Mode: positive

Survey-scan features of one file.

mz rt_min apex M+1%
670.073 0.60 5.3e3 -
237.986 0.61 9.7e3 -
258.939 0.61 4.6e3 -
408.993 0.62 6.3e3 -
362.993 0.63 6.4e3 -
166.068 0.63 4.9e3 -
404.014 0.63 1.5e4 -
213.012 0.63 8.7e3 -
390.981 0.63 4.8e3 -
211.516 0.63 4.6e3 -
203.049 0.64 5.9e3 -
169.039 0.64 4.4e3 -
229.152 0.64 1.6e4 -
275.077 0.66 6.7e3 -
282.116 0.66 2.7e4 -
334.113 0.66 1.4e4 18
150.074 0.66 1.0e4 -
365.102 0.66 5.4e3 -
405.209 0.67 4.5e3 26
215.089 0.67 6.7e3 -
125.513 0.67 5.5e3 -
154.039 0.68 2.7e4 -
221.014 0.68 6.5e3 -
278.017 0.68 6.2e3 -
343.020 0.68 4.9e3 22
211.521 0.68 4.4e3 -
136.011 0.68 3.6e4 -
290.132 0.68 1.0e4 14
255.000 0.68 8.7e3 -
269.526 0.68 7.1e3 -
316.099 0.68 5.7e3 -
158.150 0.68 5.3e3 -
172.010 0.68 5.0e3 -
130.046 0.69 1.4e4 -
255.003 0.69 8.8e3 -
288.958 0.69 7.9e3 -
223.029 0.69 7.6e3 -
241.153 0.70 1.3e4 -
202.516 0.70 6.7e3 -
215.092 0.71 6.5e3 -
